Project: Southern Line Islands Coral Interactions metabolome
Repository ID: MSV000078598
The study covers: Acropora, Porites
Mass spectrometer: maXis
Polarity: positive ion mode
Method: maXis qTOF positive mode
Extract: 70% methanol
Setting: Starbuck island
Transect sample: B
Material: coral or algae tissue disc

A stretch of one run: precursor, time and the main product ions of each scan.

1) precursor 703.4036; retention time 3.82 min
mz: [310.199, 661.815, 309.671, 483.348, 147.072, 309.920, 351.223, 585.958, 561.280, 116.073, 630.833, 588.148, 597.846, 644.247, 321.202, 434.047, 312.212, 590.791, 676.743, 563.357, 213.129, 311.193]
relInt: [9999, 2839, 2080, 2080, 1999, 1960, 1960, 1800, 1760, 1720, 1560, 1479, 1479, 1440, 1360, 1360, 1319, 1319, 1319, 1240, 1200, 1160]

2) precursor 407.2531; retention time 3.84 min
mz: [407.252, 176.051, 335.896, 267.990, 151.032, 208.114, 309.906, 174.147, 363.851, 127.126, 290.008, 301.927, 315.099, 405.245, 352.890, 290.907, 338.257, 193.013, 226.896, 351.814, 286.891, 340.258]
relInt: [9999, 2539, 2153, 1922, 1885, 1846, 1808, 1769, 1769, 1692, 1692, 1692, 1692, 1692, 1654, 1615, 1577, 1538, 1423, 1384, 1307, 1307]

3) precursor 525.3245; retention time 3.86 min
mz: [525.322, 363.111, 459.063, 136.075, 267.071, 413.844, 291.892, 483.444, 211.163, 344.195, 213.105, 285.302, 395.907, 374.343, 269.121, 350.863, 361.058, 523.279, 225.107, 251.147, 308.943, 357.248]
relInt: [9999, 1256, 1256, 1188, 1076, 1076, 1031, 1031, 1009, 1009, 986, 986, 986, 942, 919, 919, 919, 897, 875, 875, 852, 852]

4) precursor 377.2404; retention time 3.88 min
mz: [377.239, 107.093, 375.226, 258.131, 375.263, 214.975, 309.917, 205.135, 126.993, 296.947, 254.143, 193.151, 239.146, 318.881, 332.908, 233.185, 290.920, 261.126, 317.212, 166.002, 277.897, 203.071]
relInt: [9999, 3757, 3545, 3491, 3227, 2751, 2697, 2646, 2593, 2593, 2539, 2486, 2275, 2116, 2116, 2010, 2010, 1958, 1904, 1799, 1799, 1745]

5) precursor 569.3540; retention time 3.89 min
mz: [569.361, 396.339, 567.334, 136.085, 462.884, 390.822, 388.944, 283.194, 458.841, 567.264, 406.845, 451.140, 458.483, 447.006, 477.032, 296.124, 487.043, 491.821, 452.824, 467.843, 460.865, 426.846]
relInt: [9999, 2524, 2424, 2221, 2121, 2070, 1970, 1817, 1817, 1817, 1767, 1767, 1717, 1666, 1616, 1566, 1566, 1566, 1515, 1515, 1212, 1161]

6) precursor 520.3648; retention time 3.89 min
mz: [133.094, 139.120, 255.153, 421.946, 452.811, 126.071, 313.353, 362.883, 131.077, 325.652, 221.159, 326.989, 177.127, 373.343, 347.211, 408.819, 87.910, 363.839, 181.099, 134.097, 205.152, 406.865]
relInt: [9999, 2578, 2578, 2473, 2473, 2420, 2420, 2420, 2368, 2368, 2315, 2315, 2263, 2158, 2106, 2106, 2053, 2053, 1999, 1947, 1947, 1947]

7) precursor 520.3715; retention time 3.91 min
mz: [133.094, 126.067, 344.993, 352.836, 177.125, 301.101, 386.980, 394.376, 368.169, 117.094, 131.079, 424.993, 134.099, 160.113, 393.953, 178.135, 409.233, 413.282, 161.104, 175.995, 346.866, 289.080]
relInt: [9999, 3491, 3432, 3195, 3137, 3076, 3017, 3017, 2839, 2722, 2663, 2663, 2544, 2425, 2425, 2367, 2307, 2307, 2190, 2190, 2190, 2130]

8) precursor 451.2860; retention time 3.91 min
mz: [350.909, 449.222, 157.035, 349.194, 261.117, 267.137, 368.899, 300.852, 359.256, 358.901, 318.220, 349.853, 374.698, 449.261, 205.135, 136.087, 337.814, 449.246, 240.160, 310.913, 435.234, 348.822]
relInt: [9999, 8852, 8524, 7868, 7704, 7540, 7376, 7048, 6885, 6721, 6557, 6557, 6393, 6065, 5573, 5245, 5245, 5245, 5081, 5081, 5081, 4918]

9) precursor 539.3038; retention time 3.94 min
mz: [539.302, 537.327, 452.024, 419.288, 300.097, 303.160, 173.139, 320.913, 443.026, 181.134, 357.688, 221.099, 371.718, 336.235, 435.375, 417.358, 316.784, 305.083, 232.119, 311.183, 374.856, 410.192]
relInt: [9999, 2954, 2489, 2447, 2279, 2193, 2025, 1857, 1857, 1814, 1730, 1688, 1688, 1645, 1645, 1603, 1561, 1518, 1477, 1477, 1393, 1393]

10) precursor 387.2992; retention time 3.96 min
mz: [205.143, 206.148, 178.131, 281.940, 284.952, 314.870, 245.891, 302.896, 203.116, 260.937, 245.928, 257.872, 243.136, 274.909, 283.218, 315.251, 351.116, 125.101, 301.958, 196.142, 250.885, 160.032]
relInt: [9999, 2373, 1811, 1734, 1402, 1352, 1276, 1224, 1199, 1122, 1097, 1097, 1020, 1020, 1020, 1020, 1020, 995, 995, 969, 969, 944]

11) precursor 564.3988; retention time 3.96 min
mz: [133.097, 481.363, 78.032, 170.086, 358.856, 206.051, 504.361, 252.091, 489.890, 177.119, 113.067, 560.371, 548.373, 339.242, 134.098, 437.858, 131.086, 371.242, 288.921, 431.838, 337.021, 428.117]
relInt: [9999, 9999, 9813, 9813, 9813, 9257, 8886, 8705, 8705, 8149, 7406, 7221, 7035, 6664, 6479, 6479, 6293, 6113, 5927, 5927, 5556, 5371]

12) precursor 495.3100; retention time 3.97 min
mz: [495.308, 493.271, 356.684, 359.815, 366.368, 107.974, 294.991, 440.867, 185.115, 307.270, 404.224, 258.105, 341.861, 360.918, 370.817, 428.422, 329.839, 207.150, 249.135, 323.017, 441.009, 400.857]
relInt: [9999, 4262, 3606, 2951, 2788, 2732, 2405, 2405, 2131, 2131, 2076, 2021, 1968, 1968, 1968, 1968, 1913, 1858, 1858, 1803, 1803, 1748]

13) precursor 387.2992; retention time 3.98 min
mz: [205.144, 178.133, 254.876, 119.001, 253.236, 265.130, 164.939, 295.155, 179.133, 206.150, 303.850, 309.675, 330.410, 255.029, 149.034, 270.053, 273.916, 129.960, 335.273, 204.964, 228.115, 191.994]
relInt: [9999, 3606, 1238, 984, 947, 892, 856, 856, 820, 801, 801, 801, 801, 729, 710, 710, 710, 692, 692, 674, 655, 619]

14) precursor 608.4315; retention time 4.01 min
mz: [133.094, 175.105, 506.921, 518.894, 176.101, 496.369, 177.133, 497.026, 222.163, 433.927, 133.143, 134.097, 531.020, 601.136, 449.809, 153.062, 362.034, 451.098, 332.240, 372.255, 413.318, 430.096]
relInt: [9999, 7572, 4951, 3786, 3689, 3689, 3496, 3496, 3300, 3203, 3108, 3108, 3108, 3108, 3010, 2912, 2815, 2717, 2427, 2427, 2136, 2136]

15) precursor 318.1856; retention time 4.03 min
mz: [205.145, 316.208, 133.117, 283.992, 251.939, 270.125, 125.119, 140.993, 282.194, 161.008, 311.106, 318.184, 109.054, 183.124, 195.913, 178.130, 206.151, 189.041, 163.033, 188.114, 206.040, 207.116]
relInt: [9999, 3088, 2793, 2597, 2549, 2402, 2303, 2303, 2254, 2157, 2108, 2108, 2059, 2059, 2059, 1863, 1863, 1814, 1617, 1617, 1617, 1617]

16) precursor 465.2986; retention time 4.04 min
mz: [465.302, 463.301, 263.098, 404.340, 265.120, 318.881, 282.940, 309.910, 286.908, 433.268, 317.971, 255.013, 305.239, 363.077, 328.929, 428.274, 158.926, 265.989, 296.244, 221.150, 239.192, 255.223]
relInt: [9999, 2156, 1706, 1677, 1616, 1556, 1437, 1437, 1407, 1407, 1377, 1348, 1317, 1288, 1257, 1257, 1197, 1167, 1167, 1108, 1108, 1108]

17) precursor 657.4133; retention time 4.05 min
mz: [657.412, 332.127, 224.770, 493.916, 75.938, 230.131, 546.478, 545.195, 269.161, 228.142, 484.131, 270.144, 418.942, 117.111, 284.009, 315.177, 495.877, 513.977, 636.656, 107.972, 430.860, 471.047]
relInt: [9999, 630, 597, 574, 540, 507, 496, 484, 473, 462, 450, 439, 439, 428, 428, 428, 417, 405, 405, 394, 394, 383]

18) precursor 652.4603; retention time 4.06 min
mz: [133.093, 340.828, 485.880, 473.894, 91.056, 177.118, 161.127, 265.169, 562.304, 617.611, 221.148, 480.861, 159.077, 478.825, 512.782, 490.877, 391.177, 464.881, 635.406, 472.993, 386.080, 505.345]
relInt: [9999, 5136, 4685, 4414, 4055, 3964, 3874, 3784, 3332, 3332, 3242, 3242, 3154, 3154, 3154, 2973, 2883, 2883, 2883, 2702, 2522, 2522]

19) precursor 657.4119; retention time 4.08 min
mz: [657.413, 590.709, 512.264, 230.134, 315.203, 397.219, 343.069, 376.109, 442.322, 655.422, 280.125, 460.091, 344.043, 483.820, 565.802, 450.371, 550.057, 548.397, 654.365, 655.297, 343.224, 431.253]
relInt: [9999, 1351, 1239, 991, 946, 946, 901, 901, 878, 878, 856, 833, 810, 810, 788, 766, 766, 743, 743, 743, 698, 698]

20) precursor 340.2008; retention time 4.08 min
mz: [340.204, 226.935, 136.138, 177.117, 247.078, 185.072, 307.905, 116.052, 277.115, 205.147, 193.971, 209.180, 115.044, 220.144, 188.994, 293.196, 147.011, 157.090, 269.076, 294.933, 133.094, 163.089]
relInt: [9999, 6757, 6620, 6620, 6620, 6484, 6352, 6215, 6215, 6078, 5541, 5405, 5268, 5268, 5136, 5000, 4865, 4865, 4865, 4865, 4729, 4729]

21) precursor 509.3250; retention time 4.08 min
mz: [509.322, 507.312, 409.858, 301.982, 398.835, 159.095, 452.879, 325.059, 190.060, 204.924, 369.901, 267.010, 251.131, 360.064, 379.878, 123.072, 261.963, 296.155, 388.120, 242.129, 235.033, 437.538]
relInt: [9999, 3078, 2029, 1920, 1920, 1811, 1811, 1739, 1703, 1703, 1631, 1557, 1485, 1485, 1485, 1449, 1449, 1377, 1377, 1340, 1305, 1305]

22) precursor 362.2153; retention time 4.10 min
mz: [362.216, 156.147, 183.161, 205.138, 312.902, 195.916, 165.098, 359.709, 177.130, 144.079, 360.212, 304.231, 304.065, 178.120, 181.091, 206.157, 164.934, 237.067, 307.050, 322.910, 316.929, 318.302]
relInt: [9999, 2741, 2507, 2070, 1632, 1604, 1516, 1516, 1487, 1457, 1457, 1371, 1312, 1224, 1224, 1224, 1166, 1137, 1137, 1137, 1108, 1108]

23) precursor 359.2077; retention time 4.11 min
mz: [359.208, 272.014, 324.192, 124.088, 313.984, 163.147, 303.184, 217.113, 229.105, 196.097, 280.931, 320.928, 333.144, 319.130, 225.134, 131.079, 205.144, 226.872, 249.185, 271.160, 289.063, 267.107]
relInt: [9999, 4345, 3999, 3862, 3794, 3723, 3586, 3518, 3518, 3379, 3171, 3171, 3171, 3103, 3034, 2966, 2895, 2895, 2895, 2895, 2895, 2827]

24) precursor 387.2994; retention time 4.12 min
mz: [205.145, 178.131, 206.148, 179.139]
relInt: [9999, 2512, 1360, 498]

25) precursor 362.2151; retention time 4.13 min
mz: [183.161, 156.146, 205.142, 362.211, 274.896, 359.203, 283.211, 180.109, 206.140, 146.105, 278.937, 311.049, 330.910, 134.984, 157.932, 290.988, 314.873, 147.108, 350.904, 132.079, 233.014, 340.266]
relInt: [9999, 8778, 3320, 3091, 2099, 1947, 1832, 1794, 1755, 1717, 1717, 1717, 1717, 1640, 1640, 1640, 1603, 1565, 1565, 1527, 1527, 1527]

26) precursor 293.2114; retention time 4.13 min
mz: [194.097, 212.110, 248.134, 230.123, 257.134, 184.128, 227.085, 164.020, 247.153, 205.112, 220.142, 182.947, 249.157, 114.102, 223.018, 246.931, 211.137, 269.089, 157.152, 172.080, 167.083, 193.137]
relInt: [9999, 6503, 5410, 4589, 3278, 3005, 3005, 2842, 2842, 2788, 2788, 2732, 2732, 2678, 2568, 2568, 2514, 2514, 2405, 2405, 2295, 2295]

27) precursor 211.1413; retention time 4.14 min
mz: [200.963, 140.053, 158.087, 137.986, 207.101, 171.082, 184.076, 157.064, 173.053, 194.920, 176.990, 194.099, 124.012, 158.982, 191.085, 194.956, 199.097, 174.049, 188.969, 157.200, 179.056, 154.046]
relInt: [9999, 9813, 8705, 8149, 8149, 7963, 7406, 7035, 7035, 7035, 6664, 6664, 6479, 6293, 6113, 6113, 6113, 5742, 5742, 5000, 4443, 3889]

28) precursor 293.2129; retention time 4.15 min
mz: [212.113, 230.125, 194.097, 239.120, 184.129, 240.129, 248.139, 193.134, 211.139, 257.134, 216.961, 194.931, 198.138, 207.144, 175.115, 240.104, 226.088, 253.148, 259.168, 220.139, 283.188, 213.113]
relInt: [9999, 7704, 6484, 5205, 3838, 3342, 3227, 2790, 2588, 2093, 1802, 1715, 1686, 1599, 1570, 1570, 1540, 1540, 1540, 1483, 1483, 1424]

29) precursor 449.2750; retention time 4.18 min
mz: [240.104, 285.129, 267.120, 258.118, 276.128, 171.071, 214.176, 158.130, 204.051, 166.079, 220.218, 233.054, 172.088, 109.073, 112.011, 292.123, 292.968, 181.145, 198.951, 259.130, 378.855, 173.184]
relInt: [9999, 9926, 8866, 8012, 4680, 3403, 3403, 3191, 3191, 3120, 3120, 3120, 3049, 2978, 2978, 2907, 2907, 2837, 2837, 2837, 2766, 2695]

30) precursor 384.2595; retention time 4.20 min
mz: [205.145, 183.159, 178.132, 206.152, 203.126, 196.143, 363.278, 111.080]
relInt: [9999, 1759, 1731, 995, 519, 490, 418, 404]

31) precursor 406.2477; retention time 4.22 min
mz: [406.246, 124.083, 389.981, 330.957, 227.073, 333.929, 328.918, 358.868, 403.732, 102.074, 223.155, 344.224, 368.039, 378.220, 155.103, 353.111, 118.958, 185.169, 321.224, 329.001, 293.189, 346.662]
relInt: [9999, 3020, 1671, 1642, 1554, 1554, 1466, 1466, 1466, 1437, 1349, 1319, 1319, 1319, 1290, 1232, 1202, 1202, 1202, 1173, 1144, 1114]

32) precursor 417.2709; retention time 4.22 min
mz: [144.081, 318.891, 166.096, 177.117, 378.394, 235.119, 316.235, 133.095, 94.858, 377.002, 378.882, 380.969, 171.118, 327.061, 350.859, 221.938, 273.933, 315.135, 317.188, 185.128, 361.209, 400.096]
relInt: [9999, 4401, 3879, 3657, 3581, 3359, 3283, 3208, 3134, 3134, 3134, 2986, 2910, 2910, 2910, 2837, 2837, 2837, 2837, 2761, 2761, 2685]

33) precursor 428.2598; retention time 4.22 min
mz: [428.257, 188.119, 425.751, 133.097, 261.091, 362.859, 140.072, 310.839, 261.139, 355.861, 426.261, 166.094, 364.010, 376.275, 177.120, 348.191, 220.948, 272.972, 103.084, 328.809, 272.926, 370.001]
relInt: [9999, 765, 701, 606, 563, 563, 553, 531, 521, 510, 500, 446, 446, 446, 436, 436, 414, 414, 393, 393, 383, 383]

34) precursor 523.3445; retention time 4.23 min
mz: [523.346, 521.334, 421.014, 429.354, 415.859, 412.243, 240.132, 441.176, 311.900, 367.314, 363.866, 438.854, 199.198, 410.866, 236.124, 350.889, 339.191, 365.835, 205.141, 242.095, 410.317, 431.257]
relInt: [9999, 1525, 1367, 1367, 1300, 1278, 1144, 1144, 1121, 1076, 1031, 1031, 1009, 1009, 986, 986, 964, 964, 942, 919, 919, 919]

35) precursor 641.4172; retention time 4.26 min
mz: [641.413, 551.066, 325.207, 438.809, 639.391, 442.992, 594.833, 233.930, 238.168, 370.223, 474.150, 291.121, 446.884, 639.426, 414.302, 459.336, 533.523, 583.374, 518.821, 507.751, 500.787, 240.151]
relInt: [9999, 3701, 3376, 3117, 2922, 2793, 2727, 2597, 2597, 2531, 2531, 2467, 2402, 2337, 2273, 2273, 2273, 2273, 2077, 1883, 1817, 1688]

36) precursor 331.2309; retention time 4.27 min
mz: [331.231, 124.096, 329.215, 165.105, 183.974, 261.928, 242.925, 140.131, 269.942, 284.966, 290.927, 231.934, 151.121, 161.074, 188.906, 237.919, 244.255, 94.082, 167.073, 217.186, 111.084, 129.084]
relInt: [9999, 1428, 1428, 1384, 1361, 1317, 1295, 1205, 1205, 1161, 1138, 1094, 1071, 1071, 1071, 1071, 1027, 1005, 1005, 982, 960, 960]

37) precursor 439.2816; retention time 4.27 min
mz: [144.086, 166.100, 437.269, 362.193, 360.861, 369.759, 378.135, 134.097, 336.006, 348.053, 436.768, 284.902, 102.070, 185.118, 262.150, 401.240, 195.140, 281.102, 417.773, 188.109, 258.115, 306.036]
relInt: [9999, 5097, 3203, 2766, 2622, 2622, 2524, 2379, 2379, 2330, 2281, 2232, 2087, 2087, 2087, 2087, 2038, 2038, 2038, 1990, 1942, 1942]

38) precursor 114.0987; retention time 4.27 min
mz: [114.097, 102.956]
relInt: [9999, 3015]

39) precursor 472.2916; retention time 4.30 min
mz: [472.287, 469.286, 470.330, 205.147, 417.899, 144.092, 419.423, 389.989, 392.974, 469.788, 193.088, 440.938, 133.099, 470.277, 221.143, 296.189, 369.905, 370.380, 403.864, 166.103, 346.951, 437.251]
relInt: [9999, 1620, 1620, 1568, 1568, 1516, 1388, 1337, 1337, 1337, 1311, 1311, 1260, 1260, 1208, 1208, 1157, 1080, 1054, 1003, 976, 976]

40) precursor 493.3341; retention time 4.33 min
mz: [493.327, 370.288, 289.114, 491.322, 353.998, 134.109, 288.150, 381.276, 491.282, 431.224, 260.153, 290.150, 407.857, 133.092, 318.930, 491.795, 177.125, 490.349, 344.875, 394.922, 406.817, 159.100]
relInt: [9999, 4235, 3471, 3471, 3403, 3332, 3193, 3193, 3193, 3056, 2917, 2917, 2917, 2778, 2778, 2778, 2707, 2707, 2430, 2430, 2430, 2291]

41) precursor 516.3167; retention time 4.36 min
mz: [516.317, 466.389, 122.072, 512.791, 513.303, 188.117, 137.124, 166.101, 507.316, 315.149, 144.084, 147.103, 267.195, 103.045, 177.124, 437.500, 455.862, 299.918, 205.147, 454.864, 439.856, 306.670]
relInt: [9999, 3693, 3352, 3181, 3125, 3069, 2842, 2783, 2783, 2727, 2671, 2671, 2671, 2442, 2442, 2442, 2442, 2386, 2329, 2273, 2215, 2159]

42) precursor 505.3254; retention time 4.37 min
mz: [144.085, 402.712, 467.253, 471.760, 166.103, 265.198, 178.130, 209.114, 177.130, 260.124, 472.054, 455.055, 179.133, 407.283, 279.203, 422.964, 482.984, 274.108, 474.882, 193.121, 339.180, 396.858]
relInt: [9999, 6596, 5668, 5668, 5463, 5361, 5156, 5156, 4948, 4741, 4638, 4536, 4433, 4433, 4331, 4226, 4226, 4123, 4123, 4021, 3918, 3918]

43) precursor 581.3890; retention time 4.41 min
mz: [581.390, 462.884, 262.134, 396.969, 463.728, 225.095, 503.928, 135.957, 520.832, 442.117, 579.353, 515.269, 273.153, 540.196, 559.805, 579.318, 410.108, 302.186, 469.657, 205.164, 415.157, 452.312]
relInt: [9999, 5087, 3947, 3859, 3772, 3596, 3596, 3420, 3156, 3071, 2895, 2807, 2719, 2719, 2719, 2719, 2632, 2544, 2544, 2280, 2280, 2192]

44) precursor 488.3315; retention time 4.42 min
mz: [488.332, 410.866, 257.105, 322.946, 440.896, 470.330, 249.126, 365.234, 445.287, 229.126, 470.261, 297.183, 301.132, 392.840, 290.140, 299.132, 328.882, 380.228, 415.299, 446.872, 391.866, 412.906]
relInt: [9999, 8705, 4397, 4223, 4052, 4052, 3706, 3706, 3620, 3447, 3447, 3361, 3361, 3276, 3188, 3188, 3103, 3103, 3017, 3017, 2932, 2932]

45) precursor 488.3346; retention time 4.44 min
mz: [488.336, 417.895, 235.106, 402.050, 196.083, 321.127, 371.864, 428.884, 486.784, 103.086, 422.346, 118.904, 290.086, 343.881, 486.284, 313.209, 228.967, 392.863, 281.058, 326.914, 368.910, 468.243]
relInt: [9999, 3757, 3567, 3249, 3183, 3120, 3120, 3120, 3056, 2993, 2929, 2676, 2676, 2676, 2676, 2549, 2484, 2484, 2357, 2292, 2292, 2292]

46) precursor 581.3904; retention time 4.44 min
mz: [581.388, 418.958, 421.345, 450.988, 552.282, 195.140, 361.429, 579.373, 136.094, 311.137, 421.856, 356.008, 476.732, 200.910, 349.023, 521.782, 544.275, 561.464, 449.273, 467.839, 433.281, 411.350]
relInt: [9999, 4545, 4545, 4182, 4182, 4091, 3999, 3818, 3728, 3728, 3728, 3454, 3364, 3181, 3091, 3000, 3000, 2910, 2817, 2636, 2546, 2455]

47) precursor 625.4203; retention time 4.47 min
mz: [625.422, 496.072, 536.824, 418.873, 483.453, 374.147, 394.929, 410.224, 489.912, 514.266, 403.660, 510.032, 572.736, 496.778, 491.217, 556.316, 534.907, 623.432, 332.153, 502.816, 504.285, 541.872]
relInt: [9999, 3042, 2885, 2474, 2474, 2268, 2268, 2113, 2113, 2113, 2010, 1959, 1855, 1753, 1700, 1700, 1649, 1649, 1495, 1495, 1340, 1185]

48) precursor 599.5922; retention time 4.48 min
mz: [599.586, 140.153, 348.105, 450.865, 487.459, 505.296, 301.167, 449.412, 497.181, 154.957, 120.089, 488.477, 518.817, 390.091, 435.920, 447.010, 477.001, 222.163, 402.405, 451.161, 221.156, 460.416]
relInt: [9999, 5307, 4353, 4150, 4150, 2993, 2925, 2654, 2654, 2585, 2517, 2517, 2448, 2380, 2380, 2380, 2380, 2313, 2313, 2313, 2245, 2245]

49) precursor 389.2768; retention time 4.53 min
mz: [389.276, 149.032, 252.986, 387.279, 373.254, 254.946, 294.875, 300.894, 140.155, 313.364, 205.145, 314.199, 310.204, 152.983, 272.890, 178.127, 209.128, 372.912, 113.082, 167.045, 331.232, 370.813]
relInt: [9999, 1831, 1361, 1315, 1197, 1080, 1080, 1080, 1033, 1009, 986, 986, 915, 892, 892, 868, 868, 868, 845, 845, 798, 798]

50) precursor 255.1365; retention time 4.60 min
mz: [234.969, 176.910, 216.956, 131.008, 201.133, 134.063, 174.962, 212.931, 169.161, 155.088, 199.052, 203.928, 136.929, 232.862, 238.961, 134.952, 185.934, 106.068, 182.116, 218.953, 247.952, 198.937]
relInt: [9999, 8905, 5883, 5292, 4453, 4370, 4284, 4284, 4118, 4033, 4033, 3950, 3864, 3781, 3781, 3613, 3530, 3444, 3444, 3444, 3444, 3276]

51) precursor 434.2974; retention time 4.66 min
mz: [188.122, 277.121, 277.158, 432.254, 415.941, 213.157, 254.187, 369.136, 169.042, 394.902, 253.192, 407.395, 176.950, 205.147, 375.465, 417.208, 165.067, 332.904, 349.209, 431.298, 387.082, 250.198]
relInt: [9999, 8282, 7659, 7659, 7345, 6874, 6874, 6721, 6407, 6251, 5937, 5937, 5780, 5627, 5627, 5627, 5313, 5156, 5156, 5156, 5000, 4688]

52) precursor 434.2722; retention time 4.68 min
mz: [434.274, 222.165, 326.917, 239.106, 175.107, 318.092, 194.135, 147.110, 368.899, 133.097, 431.778, 348.198, 123.085, 346.940, 364.873, 273.169, 396.914, 318.859, 315.955, 338.982, 383.238, 188.114]
relInt: [9999, 6782, 6259, 4870, 4348, 4348, 4260, 4174, 4174, 3913, 3913, 3825, 3652, 3564, 3564, 3479, 3479, 3391, 3303, 3303, 3217, 3130]

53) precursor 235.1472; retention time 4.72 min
mz: [134.954, 204.947, 216.964, 203.923, 217.965, 198.934, 119.090, 180.936, 207.890, 218.950, 199.937, 124.012, 138.972, 161.944, 170.024, 187.026, 120.964, 166.975, 175.049, 213.989]
relInt: [9999, 8788, 8485, 8031, 7118, 6816, 6664, 6664, 6664, 6664, 6513, 6362, 6059, 5454, 5151, 5151, 4545, 3181, 3181, 909]

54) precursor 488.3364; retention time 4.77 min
mz: [488.331, 486.833, 484.341, 446.905, 336.889, 328.900, 428.888, 375.843, 225.062, 141.158, 211.134, 330.074, 356.917, 431.340, 452.307, 470.320, 326.917, 368.922, 369.798, 471.330, 486.784, 413.298]
relInt: [9999, 1570, 1232, 1183, 1160, 1135, 1087, 1063, 1039, 991, 991, 991, 991, 991, 991, 991, 966, 966, 966, 966, 942, 893]

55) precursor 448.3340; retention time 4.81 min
mz: [448.333, 221.037, 419.773, 244.103, 227.155, 286.972, 224.167, 210.126, 239.072, 409.133, 225.926, 263.189, 336.279, 151.123, 337.276, 383.097, 119.088, 187.165, 288.884, 413.330, 367.902, 394.894]
relInt: [9999, 7142, 6786, 5953, 5832, 5715, 5594, 5355, 5355, 5355, 5121, 5121, 5121, 4882, 4761, 4761, 4644, 4644, 4644, 4644, 4523, 4523]

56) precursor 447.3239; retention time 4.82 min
mz: [447.322, 384.454, 393.199, 400.407, 114.068, 422.252, 215.118, 405.125, 286.069, 327.065, 202.175, 222.086, 139.010, 200.174, 323.150, 131.106, 161.980, 343.778, 122.109, 133.090, 398.239, 217.093]
relInt: [9999, 674, 674, 640, 629, 571, 560, 560, 549, 549, 537, 526, 514, 514, 514, 503, 503, 503, 491, 491, 491, 480]

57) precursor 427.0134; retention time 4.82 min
mz: [409.000, 427.015, 410.998, 425.012, 353.937, 343.387, 351.946, 287.147, 345.389, 407.008, 263.008, 410.002, 239.189, 376.005, 410.797, 211.021, 227.184, 294.127, 341.324, 364.041, 402.864, 346.929]
relInt: [9999, 7577, 6694, 6562, 3877, 2776, 2644, 2423, 2423, 2423, 2379, 2335, 2291, 2291, 2246, 2202, 2158, 2158, 2158, 2158, 2158, 2114]

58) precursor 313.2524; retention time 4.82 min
mz: [185.128, 268.224, 313.249, 276.920, 212.152, 255.926, 163.132, 158.939, 163.040, 107.095, 172.135, 231.943, 290.914, 184.124, 198.140, 207.153, 216.911, 224.173, 225.092, 152.998, 219.203, 280.188]
relInt: [9999, 9203, 7382, 5873, 5795, 5161, 4523, 4126, 3967, 3889, 3889, 3808, 3650, 3571, 3491, 3491, 3413, 3413, 3413, 3254, 3095, 3015]

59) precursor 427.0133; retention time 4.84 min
mz: [427.018, 425.016, 409.005, 353.947, 355.947, 411.013, 363.744, 410.982, 279.216, 378.956, 398.720, 191.132, 115.087, 374.952, 102.098, 225.164, 238.165, 288.995, 356.937, 133.099, 189.098, 337.291]
relInt: [9999, 5654, 4411, 3198, 2424, 2087, 1919, 1919, 1683, 1650, 1650, 1616, 1549, 1549, 1515, 1515, 1482, 1482, 1448, 1413, 1413, 1380]

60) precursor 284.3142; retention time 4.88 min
mz: [184.122, 186.136, 221.938, 214.117, 160.093, 171.017, 268.224, 152.140, 174.086, 233.103, 154.081, 164.023, 172.125, 227.142, 185.122, 187.907, 117.075, 139.007, 191.090, 196.123, 200.151, 222.136]
relInt: [9999, 3684, 3100, 3042, 2866, 2807, 2807, 2690, 2690, 2690, 2573, 2514, 2456, 2397, 2339, 2280, 2221, 2221, 2221, 2221, 2221, 2221]

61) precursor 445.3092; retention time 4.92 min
mz: [445.304, 136.945, 359.671, 416.265, 344.184, 121.975, 209.146, 309.899, 355.313, 97.108, 215.191, 223.176, 263.086, 303.857, 227.139, 129.095, 240.129, 319.275, 195.112, 433.289, 149.140, 360.873]
relInt: [9999, 9813, 9071, 9071, 8886, 8334, 8334, 7778, 7778, 7592, 7406, 7221, 7221, 7221, 6850, 6479, 6479, 6479, 6293, 6293, 5927, 5927]

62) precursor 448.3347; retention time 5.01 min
mz: [176.127, 339.939, 412.315, 293.254, 367.963, 144.077, 413.310, 153.104, 271.760, 102.076, 319.264, 268.140, 132.084, 299.680, 175.154, 445.207, 337.247, 344.926, 227.193, 296.827, 354.946, 163.050]
relInt: [9999, 8100, 7739, 7264, 7264, 6907, 6785, 6310, 6310, 6192, 6192, 5835, 5714, 5714, 5478, 5478, 5357, 5357, 5239, 5239, 5239, 5121]

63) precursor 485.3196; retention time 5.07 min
mz: [430.332, 412.312, 448.320, 410.858, 413.308, 359.924, 392.698, 265.860, 339.279, 460.279, 265.208, 433.330, 462.310, 394.831, 360.034, 362.735, 369.886, 180.112, 260.178, 377.083, 446.771, 470.322]
relInt: [9999, 9062, 6406, 6093, 4687, 4375, 4296, 4062, 3828, 3828, 3750, 3750, 3750, 3593, 3515, 3515, 3515, 3437, 3437, 3437, 3437, 3437]
